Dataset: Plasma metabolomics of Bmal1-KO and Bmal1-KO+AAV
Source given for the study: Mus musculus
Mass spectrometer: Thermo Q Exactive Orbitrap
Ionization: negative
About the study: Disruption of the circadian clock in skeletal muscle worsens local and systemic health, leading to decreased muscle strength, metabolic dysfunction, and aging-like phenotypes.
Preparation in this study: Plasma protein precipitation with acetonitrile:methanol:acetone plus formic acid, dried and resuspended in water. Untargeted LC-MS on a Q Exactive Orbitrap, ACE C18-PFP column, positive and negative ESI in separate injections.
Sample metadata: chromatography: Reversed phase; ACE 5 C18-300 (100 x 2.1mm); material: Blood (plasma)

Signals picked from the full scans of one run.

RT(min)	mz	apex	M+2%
13.76	190.050	1.2e5	-
13.78	267.196	3.4e5	-
13.78	438.299	1.0e5	-
13.78	973.623	2.2e5	19
13.80	676.304	1.7e5	-
13.85	174.956	4.2e5	-
13.86	504.308	1.1e5	-
13.86	584.356	6.0e5	6
13.86	377.196	1.7e5	-
13.86	248.960	1.4e5	-
13.88	599.319	5.3e5	-
13.88	616.360	1.8e5	-
13.88	457.332	1.5e5	7
13.88	455.316	1.6e5	-
13.88	311.168	6.8e5	5
13.89	365.230	1.1e5	-
13.90	295.227	1.7e5	-
13.90	271.227	4.1e5	2
13.93	702.320	1.6e5	-
13.93	557.322	1.2e5	-
13.93	506.319	5.0e5	-
13.93	558.315	1.4e5	-
13.94	556.317	4.2e5	-
13.94	507.323	1.7e5	-
13.95	636.337	1.2e5	-
13.99	411.215	1.3e5	-
14.00	616.361	4.1e5	9
14.02	526.351	8.1e5	5
14.03	504.309	2.1e5	-
14.03	313.238	1.5e5	-
14.03	165.040	5.2e5	-
14.04	592.361	5.0e5	4
14.05	243.196	3.7e5	-
14.05	101.024	1.3e5	-
14.06	387.215	5.8e5	4
14.10	158.978	1.8e5	-
14.10	466.293	1.3e5	-
14.11	257.131	1.8e5	32
14.11	267.159	1.0e5	-
14.13	293.179	4.4e5	-
14.13	102.956	1.1e5	-
14.13	241.180	1.0e5	-
14.14	248.960	1.9e5	-
14.15	180.973	2.2e5	-
14.15	358.202	1.4e5	-
14.16	291.160	1.3e5	-
14.16	345.243	1.4e5	-
14.19	552.366	4.8e5	-
14.20	660.348	1.8e5	11
14.25	321.243	2.1e5	-
14.25	257.212	1.2e5	-
14.27	299.259	1.2e5	-
14.29	293.212	1.3e5	-
14.30	622.333	1.9e5	-
14.33	271.227	1.6e5	-
14.34	269.212	1.1e5	-
14.35	291.160	1.4e5	-
14.42	337.205	1.4e5	-
14.43	480.309	4.4e5	5
14.43	345.243	3.8e5	3
14.43	580.361	2.0e5	7
14.43	235.170	1.8e5	-
14.45	269.212	2.4e5	-
14.46	446.376	1.0e5	-
14.47	299.259	1.1e5	-
14.54	129.976	1.2e5	-
14.55	898.578	1.7e5	-
14.58	299.259	4.0e5	3
14.60	231.931	1.1e5	-
14.61	347.259	2.4e5	-
14.64	548.296	3.1e5	5
14.64	397.259	1.7e5	-
14.69	636.348	4.0e5	8
14.70	295.227	3.2e5	-
14.70	558.333	1.1e5	35
14.71	299.259	1.7e5	-
14.73	506.324	2.1e5	-
14.74	339.199	5.5e5	-
14.80	594.377	2.8e5	6
14.80	297.243	1.1e5	-
14.80	737.521	1.4e5	-
14.80	129.056	1.4e5	-
14.80	115.040	1.2e5	-
14.80	856.604	1.2e5	-
14.80	157.087	1.1e5	-
14.81	146.938	8.4e5	-
14.81	190.928	7.9e5	-
14.81	205.159	3.1e5	-
14.81	850.559	2.3e5	21
14.81	102.948	1.1e5	-
14.82	736.518	2.9e5	-
14.87	466.329	2.3e5	-
14.88	508.334	6.5e5	-
14.88	560.329	1.7e5	-
14.89	558.333	4.4e5	-
14.90	559.338	1.4e5	-
14.92	249.185	1.2e5	-
14.94	239.059	3.0e5	-
14.94	704.333	1.1e5	-
14.95	373.258	1.3e5	-
14.96	311.201	6.8e5	3
14.96	347.186	1.4e5	-
14.98	132.868	1.2e5	-
14.98	134.865	1.2e5	-
14.98	662.364	1.5e5	7
15.03	447.274	2.7e5	5
15.06	275.201	2.0e5	-
15.07	87.008	1.3e5	-
15.08	297.243	1.2e5	-
15.10	249.149	3.6e5	-
15.10	263.165	1.4e5	-
15.11	180.899	1.0e5	-
15.16	423.275	3.4e5	4
15.21	297.243	1.3e5	-
15.22	271.227	3.0e5	-
15.25	269.212	1.0e5	-
15.26	187.097	1.1e5	-
15.28	361.202	1.3e5	-
15.30	449.290	1.4e5	6
15.30	554.382	1.3e5	7
15.32	898.577	1.8e5	-
15.36	250.144	8.4e5	2
15.36	802.559	2.0e5	-
15.40	489.277	2.9e5	6
15.42	399.274	4.5e5	4
15.42	389.246	1.4e5	33
15.43	297.243	1.5e5	-
15.44	325.217	2.2e5	-
15.44	369.204	2.8e5	4
15.57	220.146	1.6e5	-
15.58	345.204	5.1e5	3
15.58	423.147	1.1e5	28
15.69	879.594	1.7e5	-
15.72	878.590	3.0e5	-
15.72	747.565	2.0e5	-
15.72	745.550	1.7e5	-
15.78	239.059	2.4e5	-
15.79	880.603	1.1e5	-
15.83	215.009	1.4e5	-
15.84	363.209	1.7e5	36
15.84	283.242	1.2e5	-
15.84	473.163	1.1e5	35
15.85	677.454	2.7e5	13
15.85	655.472	2.7e5	11
15.85	373.238	1.4e5	-
15.85	463.207	2.2e5	-
15.85	473.282	1.7e5	-
15.91	295.188	1.5e5	-
15.92	227.201	1.6e5	-
15.94	375.274	2.4e5	4
15.95	371.220	1.1e5	-
16.02	171.102	1.0e5	-
16.04	321.204	6.3e5	3
16.04	299.222	1.3e5	-
16.04	399.146	1.0e5	40
16.08	659.524	4.3e5	13
16.08	391.261	7.2e5	36
16.08	629.454	3.3e5	12
16.08	349.238	2.2e5	-
16.09	607.471	1.8e5	-
16.09	449.162	1.2e5	31
16.09	388.210	1.1e5	-
16.10	439.207	2.2e5	-
16.18	855.593	4.4e5	14
16.23	397.235	1.5e5	-
16.29	622.407	1.6e5	-
16.32	635.524	1.2e5	11
16.33	401.290	3.3e5	6
16.33	391.261	2.2e5	30
16.34	559.472	5.5e5	9
16.34	581.454	3.4e5	-
16.34	415.207	3.5e5	-
16.34	425.162	2.1e5	-
16.34	315.209	1.4e5	-
16.34	117.019	4.6e5	-
16.35	582.457	1.5e5	-
16.36	364.210	1.1e5	-
16.37	486.398	2.3e5	-
16.40	309.279	5.1e5	-
16.46	329.269	1.2e5	-
16.46	489.277	1.1e5	-
16.47	351.251	4.4e5	-
16.53	299.259	1.4e5	-
16.58	397.235	4.6e5	4
16.67	854.590	8.7e5	-
16.67	373.235	1.7e5	-
16.70	367.263	8.1e5	4
16.76	313.078	1.7e5	16
16.76	165.040	1.3e5	-
16.84	117.055	1.6e5	-
16.84	142.996	1.0e5	-
16.86	187.134	1.1e5	-
16.86	157.011	5.5e5	-
16.86	173.118	3.1e5	-
16.86	99.925	1.5e5	-
16.86	248.960	2.0e5	-
16.87	113.989	1.0e5	-
16.88	131.071	1.8e5	-
16.89	129.976	1.5e5	-
16.92	159.102	1.3e5	-
